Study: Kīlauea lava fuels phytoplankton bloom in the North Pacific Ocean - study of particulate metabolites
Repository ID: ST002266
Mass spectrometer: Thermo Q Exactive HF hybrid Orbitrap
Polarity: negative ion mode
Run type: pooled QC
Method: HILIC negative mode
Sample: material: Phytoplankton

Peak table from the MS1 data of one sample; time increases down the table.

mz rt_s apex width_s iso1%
132.056 587 5.1e4 12 -
147.029 587 4.3e4 16 -
336.899 588 1.9e5 30 -
276.932 588 1.3e5 37 -
328.169 588 9.6e4 21 -
359.076 588 5.4e4 11 -
310.857 588 5.4e4 17 -
240.790 588 5.4e4 12 -
195.978 588 5.3e4 6 -
200.913 588 5.1e4 11 -
169.098 589 1.9e5 39 -
289.909 589 1.7e5 28 -
180.066 589 1.1e5 14 -
212.928 589 1.1e5 16 -
212.947 589 8.6e4 9 -
168.832 589 8.6e4 26 -
259.130 589 7.0e4 24 -
214.944 589 5.4e4 8 -
275.987 589 5.4e4 5 -
106.040 590 3.5e5 7 -
107.035 590 1.4e5 8 -
311.913 590 1.0e5 31 -
109.040 590 8.5e4 6 -
173.957 590 7.2e4 18 -
263.022 590 6.2e4 12 -
273.990 590 5.6e4 6 -
306.863 590 5.3e4 16 -
102.055 590 4.8e4 18 -
188.092 591 1.8e5 13 -
83.024 591 1.7e5 6 -
149.045 591 9.5e4 11 -
215.938 591 8.2e4 13 -
92.024 591 5.9e4 11 -
250.145 591 5.9e4 22 -
257.939 592 7.6e4 40 -
337.899 592 6.0e4 17 -
396.866 592 5.2e4 22 -
79.956 592 4.6e4 7 -
287.912 593 3.2e5 30 -
366.887 593 2.6e5 31 29
314.906 593 2.3e5 29 -
217.108 593 1.9e5 10 -
365.889 593 1.3e5 23 -
114.901 593 9.7e4 49 -
61.036 593 6.9e4 11 -
355.958 593 6.8e4 43 -
103.998 593 6.0e4 40 -
166.050 593 5.5e4 14 -
188.879 593 3.6e4 6 -
268.902 594 2.1e5 36 -
157.036 594 1.5e5 12 -
260.787 594 4.1e4 9 -
152.995 595 2.7e5 9 -
180.044 595 8.8e4 6 -
92.959 596 1.9e5 47 -
442.867 596 1.4e5 22 -
270.899 596 1.1e5 26 -
202.828 596 9.4e4 12 -
61.027 596 8.4e4 14 -
293.892 596 8.0e4 45 -
151.039 596 4.1e4 6 -
78.958 597 6.9e4 20 -
444.865 597 6.7e4 24 -
269.115 597 5.5e4 15 -
214.945 597 5.2e4 8 -
60.983 598 2.6e5 13 -
60.967 598 6.8e4 12 -
288.874 598 6.4e4 19 -
182.856 598 6.1e4 24 -
294.889 598 6.0e4 32 -
230.915 598 2.3e5 14 -
214.082 598 1.2e5 9 -
308.860 598 7.4e4 19 -
61.010 598 5.3e4 17 -
346.891 598 4.4e4 9 -
190.892 598 4.2e4 15 -
218.888 598 3.8e4 8 -
626.157 598 3.2e4 10 -
160.841 599 3.4e5 4 -
106.040 599 3.4e5 8 -
197.808 599 3.0e5 4 -
234.922 599 2.5e5 38 -
195.811 599 2.5e5 4 -
199.805 599 1.8e5 7 -
290.906 599 9.9e4 31 -
132.056 599 8.1e4 7 -
190.816 599 7.9e4 13 -
347.879 599 6.4e4 9 -
196.074 599 6.3e4 12 -
312.900 599 6.0e4 38 -
152.871 599 5.5e4 23 -
235.921 599 4.0e4 6 -
173.081 599 3.6e4 5 -
233.924 600 3.7e5 31 -
154.947 600 3.3e5 43 -
216.934 600 1.7e5 21 -
154.993 600 1.1e5 12 -
131.035 600 6.2e4 5 -
155.946 600 5.9e4 20 -
229.072 600 4.0e4 5 -
228.917 601 2.9e5 20 -
96.921 601 2.4e5 34 -
311.902 601 1.2e5 21 -
252.942 601 6.0e4 47 -
348.877 601 5.5e4 11 -
174.954 601 4.9e4 10 -
187.097 602 3.6e5 9 -
424.857 602 8.8e4 23 -
315.906 602 4.8e4 13 -
168.836 602 4.3e4 22 -
426.854 602 4.3e4 11 -
109.040 602 3.6e4 8 -
156.990 602 3.5e4 8 -
372.866 603 6.2e4 23 -
180.079 603 4.6e4 5 -
154.915 603 3.5e4 11 -
88.039 604 6.8e4 11 -
110.898 604 5.4e4 45 -
269.902 604 3.8e4 7 -
194.804 604 3.0e4 8 -
127.050 605 2.0e5 17 -
352.859 605 6.3e4 26 -
113.023 605 3.7e4 11 -
130.860 605 2.9e4 4 -
249.058 605 2.7e4 4 -
196.801 605 2.4e4 8 -
182.856 606 6.5e4 22 -
136.990 606 4.3e4 10 -
60.973 606 4.0e4 7 -
251.078 606 3.8e4 5 -
188.819 606 3.5e4 20 -
370.869 607 2.6e5 41 30
112.985 607 1.5e5 32 -
430.836 607 8.9e4 35 -
111.926 607 7.5e4 43 -
227.769 607 6.3e4 29 -
508.814 607 6.1e4 15 -
250.922 607 5.8e4 9 -
171.138 607 3.6e4 12 -
172.830 607 3.1e4 12 -
214.945 608 1.4e5 11 -
110.933 608 7.7e4 50 -
113.923 608 5.7e4 56 -
135.044 608 3.6e4 7 -
311.162 609 2.7e5 13 21
212.948 609 2.5e5 11 -
247.041 609 4.9e4 21 -
264.781 609 4.6e4 26 -
179.034 609 4.1e4 5 -
156.895 609 2.6e4 30 -
61.001 610 1.8e5 19 -
262.784 610 7.5e4 24 -
412.826 610 4.8e4 27 -
293.177 610 4.7e4 17 -
116.899 610 3.7e4 12 -
131.275 610 3.3e4 17 -
338.006 610 2.7e5 9 19
151.059 610 8.7e4 8 -
145.061 610 6.2e4 11 -
156.001 610 4.2e4 11 -
431.836 610 4.2e4 7 -
129.269 610 3.3e4 8 -
226.072 612 1.9e5 11 -
159.077 612 1.4e5 13 -
206.822 612 7.0e4 28 -
302.029 612 5.1e4 9 -
157.005 612 5.1e4 13 -
60.966 612 4.0e4 19 -
270.112 612 3.2e4 7 -
200.093 612 2.7e5 10 -
167.058 612 1.8e5 10 -
168.066 612 1.0e5 9 -
194.804 612 3.6e4 16 -
130.504 612 3.2e4 11 -
166.050 612 3.2e4 6 -
182.082 613 2.1e5 10 -
245.080 613 8.5e4 6 -
79.956 613 7.5e4 19 -
341.005 613 5.0e4 8 -
110.060 613 4.8e4 7 -
280.060 614 8.0e4 9 -
342.000 614 4.9e4 8 -
215.056 614 3.6e4 8 -
151.039 614 3.1e4 11 -
245.043 615 1.3e5 21 -
106.980 615 6.9e4 8 -
185.069 615 6.5e4 11 -
60.947 615 5.1e4 8 -
260.787 615 4.9e4 22 -
153.009 615 3.8e4 4 -
199.954 615 3.7e4 22 -
143.034 615 2.6e4 15 -
168.033 616 1.6e5 7 -
415.914 616 5.7e4 28 -
128.515 616 2.6e4 25 -
106.040 617 3.2e5 5 -
137.940 617 8.2e4 70 -
171.067 617 5.4e4 9 -
250.145 617 3.6e4 20 -
98.024 617 3.3e4 28 -
